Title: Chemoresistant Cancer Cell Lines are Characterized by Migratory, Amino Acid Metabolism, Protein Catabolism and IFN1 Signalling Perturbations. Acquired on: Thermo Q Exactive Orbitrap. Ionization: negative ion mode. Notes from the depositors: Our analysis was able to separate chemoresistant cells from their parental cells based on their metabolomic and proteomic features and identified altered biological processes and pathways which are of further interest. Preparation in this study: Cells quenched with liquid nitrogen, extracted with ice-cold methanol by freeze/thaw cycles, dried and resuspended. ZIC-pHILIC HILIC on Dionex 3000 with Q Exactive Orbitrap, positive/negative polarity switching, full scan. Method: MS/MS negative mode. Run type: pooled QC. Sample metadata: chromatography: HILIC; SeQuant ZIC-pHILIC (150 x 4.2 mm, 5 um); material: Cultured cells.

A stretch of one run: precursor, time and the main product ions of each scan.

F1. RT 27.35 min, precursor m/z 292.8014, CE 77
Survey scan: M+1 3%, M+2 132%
79.957 / 0.071; 96.960 / 0.141; 114.936 / 1.000; 177.092 / 0.079; 203.869 / 0.329; 220.146 / 0.053; 221.154 / 0.083; 235.121 / 0.118

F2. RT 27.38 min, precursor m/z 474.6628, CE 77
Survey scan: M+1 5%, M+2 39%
82.954 / 0.318; 92.064 / 0.204; 92.070 / 0.349; 114.936 / 1.000; 116.934 / 0.556; 203.868 / 0.221; 205.866 / 0.233; 341.162 / 0.132; 349.183 / 0.119; 372.898 / 0.123

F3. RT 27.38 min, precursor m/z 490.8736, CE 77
60.993 / 0.969; 79.957 / 0.373; 92.068 / 1.000; 96.960 / 0.548; 265.147 / 0.312; 328.942 / 0.217

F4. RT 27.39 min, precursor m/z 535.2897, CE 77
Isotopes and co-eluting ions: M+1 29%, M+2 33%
66.959 / 0.227; 82.954 / 1.000

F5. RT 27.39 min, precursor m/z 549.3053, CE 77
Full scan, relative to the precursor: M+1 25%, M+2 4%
78.959 / 1.000; 92.065 / 0.050; 96.969 / 0.162

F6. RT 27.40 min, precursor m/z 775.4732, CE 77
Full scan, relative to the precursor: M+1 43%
78.959 / 1.000; 96.969 / 0.137

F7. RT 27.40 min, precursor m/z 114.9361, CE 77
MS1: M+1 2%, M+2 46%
59.978 / 0.009; 79.006 / 0.009; 92.066 / 0.012; 97.931 / 0.024; 114.936 / 1.000

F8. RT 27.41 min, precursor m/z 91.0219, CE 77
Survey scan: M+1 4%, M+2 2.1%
59.014 / 0.140; 59.967 / 0.581; 60.967 / 0.037; 74.991 / 1.000; 75.962 / 0.734; 75.990 / 0.053; 76.962 / 0.059; 91.022 / 0.196

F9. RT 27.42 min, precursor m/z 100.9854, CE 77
56.996 / 0.905; 57.034 / 0.109; 60.993 / 1.000; 84.951 / 0.189

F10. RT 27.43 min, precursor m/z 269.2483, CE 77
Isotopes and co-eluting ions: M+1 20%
79.957 / 0.188; 81.953 / 0.069; 92.064 / 0.113; 92.069 / 0.136; 162.940 / 0.073; 181.157 / 0.054; 225.222 / 0.062; 246.731 / 0.057; 269.248 / 1.000

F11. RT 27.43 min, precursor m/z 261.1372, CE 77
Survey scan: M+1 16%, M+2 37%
78.959 / 1.000; 79.957 / 0.773; 114.936 / 0.688; 168.811 / 0.479; 244.813 / 0.494

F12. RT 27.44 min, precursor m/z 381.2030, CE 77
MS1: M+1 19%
79.957 / 0.134; 87.045 / 0.282; 92.066 / 0.074; 95.952 / 0.041; 96.960 / 0.207; 114.936 / 0.748; 193.134 / 0.095; 203.868 / 0.484; 237.124 / 1.000; 238.127 / 0.118

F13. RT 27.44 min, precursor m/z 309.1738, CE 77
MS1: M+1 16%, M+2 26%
66.959 / 0.201; 78.959 / 0.088; 79.957 / 0.349; 82.954 / 1.000; 95.952 / 0.132; 96.960 / 0.453; 309.174 / 0.187

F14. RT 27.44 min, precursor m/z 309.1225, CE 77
66.959 / 0.210; 78.959 / 0.085; 79.957 / 0.362; 82.954 / 1.000; 95.952 / 0.128; 96.960 / 0.488

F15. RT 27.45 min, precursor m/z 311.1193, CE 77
66.959 / 0.057; 68.956 / 0.238; 79.957 / 0.322; 82.954 / 0.281; 84.951 / 1.000; 96.960 / 0.125; 98.956 / 0.065; 114.936 / 0.175; 119.050 / 0.095; 183.012 / 0.189

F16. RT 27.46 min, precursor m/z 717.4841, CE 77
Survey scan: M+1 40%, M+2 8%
79.957 / 0.553; 92.067 / 0.172; 95.952 / 0.096; 96.960 / 1.000; 265.148 / 0.368; 266.151 / 0.049

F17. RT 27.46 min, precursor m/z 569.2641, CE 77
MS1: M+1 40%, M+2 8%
92.064 / 0.075; 92.071 / 0.075; 99.926 / 1.000; 100.926 / 0.101; 114.936 / 0.061; 116.928 / 0.430; 117.929 / 0.045

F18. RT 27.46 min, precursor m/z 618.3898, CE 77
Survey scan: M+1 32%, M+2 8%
79.957 / 1.000; 122.629 / 0.044; 166.054 / 0.316; 256.359 / 0.041; 582.810 / 0.045

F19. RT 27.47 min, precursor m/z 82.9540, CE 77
66.959 / 0.290; 82.954 / 1.000

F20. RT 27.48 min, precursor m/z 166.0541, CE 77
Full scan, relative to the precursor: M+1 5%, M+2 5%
79.957 / 1.000; 166.054 / 0.249

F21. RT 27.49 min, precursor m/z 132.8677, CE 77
70.905 / 0.023; 89.941 / 0.035; 97.931 / 0.024; 117.035 / 0.038; 132.868 / 1.000

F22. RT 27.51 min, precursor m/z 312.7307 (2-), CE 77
79.957 / 0.240; 84.951 / 0.730; 92.070 / 0.167; 114.936 / 1.000; 116.934 / 0.333; 119.050 / 0.137; 123.902 / 0.296; 183.011 / 0.169; 212.835 / 0.152; 214.832 / 0.251

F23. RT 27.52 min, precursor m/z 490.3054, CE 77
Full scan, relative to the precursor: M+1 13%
60.993 / 1.000; 79.957 / 0.390; 92.065 / 0.708; 96.960 / 0.455; 114.936 / 0.411; 178.161 / 0.200

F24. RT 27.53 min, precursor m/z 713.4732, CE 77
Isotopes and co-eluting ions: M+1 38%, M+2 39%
92.067 / 1.000; 115.951 / 0.158; 276.283 / 0.125; 330.733 / 0.123; 456.409 / 0.156

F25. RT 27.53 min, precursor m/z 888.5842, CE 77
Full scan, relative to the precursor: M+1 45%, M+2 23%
79.957 / 1.000; 92.068 / 0.115; 166.054 / 0.830; 167.057 / 0.030

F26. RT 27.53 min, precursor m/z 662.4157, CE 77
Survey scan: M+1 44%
67.005 / 0.036; 79.957 / 1.000; 93.122 / 0.042; 114.936 / 0.054; 166.054 / 0.363

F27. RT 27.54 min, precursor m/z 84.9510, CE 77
68.956 / 0.310; 84.951 / 1.000

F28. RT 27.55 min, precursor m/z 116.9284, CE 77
99.926 / 1.000; 100.926 / 0.116; 116.928 / 0.397

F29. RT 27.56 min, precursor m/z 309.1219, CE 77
66.959 / 0.193; 78.959 / 0.044; 79.957 / 0.416; 82.954 / 1.000; 95.952 / 0.149; 96.960 / 0.572; 114.936 / 0.038

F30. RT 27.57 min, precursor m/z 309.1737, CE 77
66.959 / 0.211; 78.959 / 0.061; 79.957 / 0.401; 82.954 / 1.000; 95.952 / 0.140; 96.960 / 0.554; 114.936 / 0.054; 309.174 / 0.217

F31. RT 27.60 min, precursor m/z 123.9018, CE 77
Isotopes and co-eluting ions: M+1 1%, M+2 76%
73.069 / 0.008; 82.954 / 0.006; 92.066 / 0.010; 108.022 / 0.009; 123.902 / 1.000

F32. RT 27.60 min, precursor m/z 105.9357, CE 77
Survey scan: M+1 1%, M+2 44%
61.010 / 0.023; 63.962 / 0.016; 65.014 / 0.009; 92.067 / 0.017; 105.936 / 1.000

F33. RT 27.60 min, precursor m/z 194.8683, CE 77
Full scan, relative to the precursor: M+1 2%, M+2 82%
78.959 / 0.076; 92.066 / 0.033; 105.936 / 0.189; 114.936 / 1.000

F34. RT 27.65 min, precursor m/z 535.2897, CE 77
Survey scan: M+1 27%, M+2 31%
66.959 / 0.233; 82.954 / 1.000

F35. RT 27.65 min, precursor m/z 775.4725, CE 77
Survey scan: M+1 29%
78.959 / 1.000; 92.068 / 0.065; 96.969 / 0.142

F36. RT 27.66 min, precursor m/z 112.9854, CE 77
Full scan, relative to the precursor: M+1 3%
68.996 / 1.000; 112.985 / 0.040

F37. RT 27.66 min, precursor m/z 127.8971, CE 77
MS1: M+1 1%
126.905 / 0.183; 127.897 / 1.000; 128.035 / 0.029

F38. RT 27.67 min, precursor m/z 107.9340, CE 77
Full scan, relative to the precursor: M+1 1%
55.912 / 0.024; 57.026 / 0.024; 99.926 / 0.076; 107.934 / 1.000

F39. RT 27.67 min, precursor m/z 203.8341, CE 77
105.936 / 0.149; 114.936 / 1.000; 123.902 / 0.785

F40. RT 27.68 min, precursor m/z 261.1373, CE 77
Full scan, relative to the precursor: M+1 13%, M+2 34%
92.068 / 1.000; 114.936 / 0.384; 194.822 / 0.321; 217.079 / 0.343; 251.991 / 0.340

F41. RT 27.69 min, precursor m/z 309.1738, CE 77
66.959 / 0.190; 78.959 / 0.042; 79.957 / 0.230; 82.954 / 1.000; 95.952 / 0.077; 96.960 / 0.313; 114.936 / 0.053; 309.174 / 0.122

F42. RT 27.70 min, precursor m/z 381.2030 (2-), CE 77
79.957 / 0.117; 87.045 / 0.206; 92.066 / 0.092; 96.960 / 0.160; 114.936 / 0.197; 123.902 / 0.070; 193.134 / 0.097; 203.868 / 0.090; 237.124 / 1.000; 238.127 / 0.135

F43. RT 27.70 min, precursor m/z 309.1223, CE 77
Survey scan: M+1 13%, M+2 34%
66.959 / 0.223; 78.959 / 0.037; 79.957 / 0.224; 82.954 / 1.000; 95.952 / 0.076; 96.960 / 0.291; 114.936 / 0.053

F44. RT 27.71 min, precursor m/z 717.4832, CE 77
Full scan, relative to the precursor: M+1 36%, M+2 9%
79.957 / 0.570; 92.067 / 0.407; 95.952 / 0.062; 96.960 / 1.000; 120.076 / 0.041; 161.913 / 0.045; 265.148 / 0.317; 313.079 / 0.041; 422.266 / 0.045; 530.731 / 0.049

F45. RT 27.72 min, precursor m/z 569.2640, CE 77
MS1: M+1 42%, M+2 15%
92.064 / 0.054; 92.070 / 0.103; 99.926 / 1.000; 100.926 / 0.091; 114.936 / 0.077; 116.928 / 0.490; 117.928 / 0.091; 229.921 / 0.034; 343.304 / 0.039; 503.596 / 0.047

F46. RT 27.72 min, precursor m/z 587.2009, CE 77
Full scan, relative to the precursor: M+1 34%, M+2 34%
55.935 / 0.064; 114.936 / 0.079; 132.867 / 0.115; 134.865 / 1.000; 134.895 / 0.136; 334.734 / 0.071; 524.385 / 0.086

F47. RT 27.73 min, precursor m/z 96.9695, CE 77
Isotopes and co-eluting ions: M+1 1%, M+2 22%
78.959 / 1.000; 96.969 / 0.058

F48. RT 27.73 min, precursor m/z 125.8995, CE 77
125.900 / 1.000

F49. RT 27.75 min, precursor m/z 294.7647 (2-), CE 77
79.957 / 0.083; 82.954 / 0.152; 96.960 / 0.079; 114.936 / 1.000; 116.934 / 0.450; 123.901 / 0.210; 125.900 / 0.177; 196.867 / 0.106; 212.834 / 0.127; 214.832 / 0.362

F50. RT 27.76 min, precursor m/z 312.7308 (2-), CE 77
84.951 / 0.180; 92.066 / 0.051; 114.936 / 1.000; 116.934 / 0.373; 123.902 / 0.414; 125.899 / 0.220; 203.868 / 0.045; 212.834 / 0.405; 214.832 / 0.498; 223.798 / 0.082

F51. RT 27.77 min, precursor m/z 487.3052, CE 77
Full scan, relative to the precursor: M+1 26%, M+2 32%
68.934 / 0.374; 92.067 / 0.479; 96.960 / 0.470; 100.075 / 0.427; 114.936 / 1.000; 209.224 / 0.431; 243.277 / 0.438; 357.399 / 0.526

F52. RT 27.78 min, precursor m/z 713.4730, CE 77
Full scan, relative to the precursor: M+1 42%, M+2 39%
55.991 / 0.221; 92.067 / 1.000; 194.200 / 0.245; 304.794 / 0.219; 368.365 / 0.201; 384.666 / 0.207; 398.434 / 0.207; 413.269 / 0.252

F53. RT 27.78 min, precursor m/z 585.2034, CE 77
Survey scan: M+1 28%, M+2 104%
53.027 / 0.086; 55.021 / 0.086; 132.868 / 1.000; 424.957 / 0.115

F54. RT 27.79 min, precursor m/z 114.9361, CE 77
68.996 / 0.033; 97.931 / 0.411; 114.936 / 1.000

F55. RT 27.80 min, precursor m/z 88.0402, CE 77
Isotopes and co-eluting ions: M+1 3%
71.014 / 0.555; 88.040 / 1.000

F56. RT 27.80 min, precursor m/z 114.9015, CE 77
92.070 / 0.023; 97.931 / 0.200; 114.901 / 1.000

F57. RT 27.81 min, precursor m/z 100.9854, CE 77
56.996 / 1.000; 60.993 / 0.942; 84.951 / 0.138; 92.065 / 0.074

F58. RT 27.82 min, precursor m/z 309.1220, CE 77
66.959 / 0.195; 78.959 / 0.031; 79.957 / 0.084; 82.954 / 1.000; 95.952 / 0.035; 96.960 / 0.120; 114.936 / 0.173; 123.902 / 0.083; 212.834 / 0.071

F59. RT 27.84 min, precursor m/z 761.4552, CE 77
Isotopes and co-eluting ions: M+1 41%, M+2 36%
66.959 / 0.214; 82.954 / 1.000; 84.951 / 0.043

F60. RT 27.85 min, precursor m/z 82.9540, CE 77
66.959 / 0.288; 82.954 / 1.000

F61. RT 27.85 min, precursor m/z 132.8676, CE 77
132.868 / 1.000

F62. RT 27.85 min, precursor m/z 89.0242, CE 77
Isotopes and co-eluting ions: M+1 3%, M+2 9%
53.063 / 0.015; 55.655 / 0.016; 75.627 / 0.019; 89.024 / 1.000

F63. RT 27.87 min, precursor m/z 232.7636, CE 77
132.868 / 0.700; 134.865 / 1.000

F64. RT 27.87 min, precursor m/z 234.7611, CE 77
114.936 / 0.030; 132.868 / 0.175; 134.865 / 1.000; 136.863 / 0.473; 220.147 / 0.114

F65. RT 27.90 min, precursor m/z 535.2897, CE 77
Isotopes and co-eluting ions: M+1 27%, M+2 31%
66.959 / 0.234; 82.954 / 1.000; 92.067 / 0.031

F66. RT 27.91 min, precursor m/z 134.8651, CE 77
109.942 / 0.018; 134.865 / 1.000

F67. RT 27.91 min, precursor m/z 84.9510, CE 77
52.961 / 0.011; 68.956 / 0.296; 84.951 / 1.000

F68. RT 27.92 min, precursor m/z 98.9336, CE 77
60.993 / 0.046; 80.923 / 0.080; 82.954 / 0.046; 88.059 / 0.010; 91.939 / 0.018; 98.934 / 1.000

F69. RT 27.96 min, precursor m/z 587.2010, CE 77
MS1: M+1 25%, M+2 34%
76.900 / 0.123; 132.868 / 0.165; 134.865 / 1.000; 408.185 / 0.131; 542.599 / 0.148

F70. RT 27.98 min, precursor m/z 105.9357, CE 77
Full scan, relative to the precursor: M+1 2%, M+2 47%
62.007 / 0.012; 78.102 / 0.011; 105.936 / 1.000

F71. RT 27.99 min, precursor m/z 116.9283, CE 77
99.926 / 1.000; 100.926 / 0.119; 116.928 / 0.495

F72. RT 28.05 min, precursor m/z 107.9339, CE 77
92.067 / 0.051; 99.926 / 0.075; 107.934 / 1.000

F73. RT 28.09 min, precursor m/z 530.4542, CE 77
92.066 / 0.116; 132.868 / 0.743; 134.865 / 1.000; 136.863 / 0.290; 232.763 / 0.077; 234.761 / 0.035

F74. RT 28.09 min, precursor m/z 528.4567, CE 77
92.066 / 0.095; 132.868 / 1.000; 134.865 / 0.900; 136.862 / 0.096; 230.766 / 0.031; 232.763 / 0.070

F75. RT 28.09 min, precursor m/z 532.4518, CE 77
92.070 / 0.151; 132.868 / 0.481; 134.865 / 1.000; 136.863 / 0.564; 172.894 / 0.042; 234.760 / 0.057; 458.395 / 0.050; 524.028 / 0.052; 529.215 / 0.053

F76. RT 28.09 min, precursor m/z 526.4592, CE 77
92.067 / 0.159; 113.110 / 0.032; 114.937 / 0.040; 131.881 / 0.032; 132.868 / 1.000; 134.865 / 0.367; 164.851 / 0.031; 264.192 / 0.033; 385.007 / 0.032; 430.005 / 0.031

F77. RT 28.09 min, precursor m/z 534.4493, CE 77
66.959 / 0.222; 82.954 / 1.000; 134.865 / 0.086; 136.863 / 0.066

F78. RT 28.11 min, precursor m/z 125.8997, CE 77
92.065 / 0.008; 125.900 / 1.000

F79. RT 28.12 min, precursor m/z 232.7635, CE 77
132.868 / 0.723; 134.865 / 1.000

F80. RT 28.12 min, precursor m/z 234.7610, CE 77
132.868 / 0.180; 134.865 / 1.000; 136.863 / 0.471

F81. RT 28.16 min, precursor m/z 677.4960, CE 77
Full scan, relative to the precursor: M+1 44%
81.034 / 0.582; 83.050 / 1.000; 225.160 / 0.614; 494.527 / 0.494; 641.046 / 0.401

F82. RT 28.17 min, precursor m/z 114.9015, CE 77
70.886 / 0.007; 96.927 / 0.010; 97.931 / 0.009; 114.901 / 1.000

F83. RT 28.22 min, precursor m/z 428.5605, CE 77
62.930 / 0.087; 92.064 / 0.098; 92.949 / 0.102; 110.929 / 0.082; 116.140 / 0.092; 132.868 / 1.000; 134.865 / 0.499; 216.044 / 0.126; 305.364 / 0.125

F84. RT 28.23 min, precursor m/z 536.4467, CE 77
66.959 / 0.211; 68.956 / 0.111; 82.954 / 1.000; 84.951 / 0.406; 134.865 / 0.058; 136.862 / 0.062

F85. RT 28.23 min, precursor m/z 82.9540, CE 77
66.959 / 0.289; 82.954 / 1.000

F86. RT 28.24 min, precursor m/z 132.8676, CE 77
132.868 / 1.000

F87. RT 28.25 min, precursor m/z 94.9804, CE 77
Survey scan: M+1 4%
58.972 / 0.139; 59.967 / 0.044; 75.962 / 0.053; 76.970 / 1.000; 77.969 / 0.046; 94.980 / 0.484

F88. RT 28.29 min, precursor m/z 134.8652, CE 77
109.942 / 0.011; 134.865 / 1.000

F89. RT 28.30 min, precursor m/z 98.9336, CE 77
60.993 / 0.011; 64.928 / 0.008; 80.923 / 0.101; 81.931 / 0.006; 82.954 / 0.008; 91.939 / 0.015; 92.070 / 0.005; 96.918 / 0.009; 98.934 / 1.000

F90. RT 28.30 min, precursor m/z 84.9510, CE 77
52.961 / 0.011; 68.956 / 0.311; 84.951 / 1.000

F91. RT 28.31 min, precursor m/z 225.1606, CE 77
81.034 / 0.046; 83.050 / 0.085; 123.902 / 0.528; 125.900 / 1.000; 127.897 / 0.169; 225.160 / 0.041

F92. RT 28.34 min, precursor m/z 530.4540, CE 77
92.067 / 0.120; 114.936 / 0.036; 132.868 / 0.762; 134.865 / 1.000; 136.863 / 0.313; 232.763 / 0.075; 234.760 / 0.046

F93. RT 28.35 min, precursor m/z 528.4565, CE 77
92.068 / 0.125; 132.868 / 1.000; 134.865 / 0.871; 136.863 / 0.126; 230.767 / 0.039; 232.764 / 0.081

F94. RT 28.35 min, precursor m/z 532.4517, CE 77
92.070 / 0.126; 114.937 / 0.044; 132.868 / 0.476; 134.865 / 1.000; 136.863 / 0.434; 138.860 / 0.055; 232.763 / 0.037; 234.759 / 0.053; 236.759 / 0.034; 407.198 / 0.039

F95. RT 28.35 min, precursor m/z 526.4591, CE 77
92.070 / 0.106; 132.868 / 1.000; 134.865 / 0.342; 230.765 / 0.061; 232.763 / 0.048

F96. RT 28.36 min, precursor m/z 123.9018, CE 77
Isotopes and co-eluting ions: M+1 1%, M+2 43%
68.040 / 0.008; 82.954 / 0.012; 89.523 / 0.010; 123.902 / 1.000

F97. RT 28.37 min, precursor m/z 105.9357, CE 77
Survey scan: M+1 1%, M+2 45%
62.968 / 0.009; 92.070 / 0.012; 105.936 / 1.000

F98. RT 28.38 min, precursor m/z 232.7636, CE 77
96.918 / 0.034; 132.868 / 0.689; 134.865 / 1.000

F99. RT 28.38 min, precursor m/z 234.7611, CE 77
132.868 / 0.190; 134.865 / 1.000; 136.863 / 0.476

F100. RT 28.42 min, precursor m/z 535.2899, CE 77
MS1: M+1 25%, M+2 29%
66.959 / 0.257; 82.954 / 1.000; 92.067 / 0.132; 132.867 / 0.050; 134.865 / 0.214; 136.862 / 0.212; 138.860 / 0.047
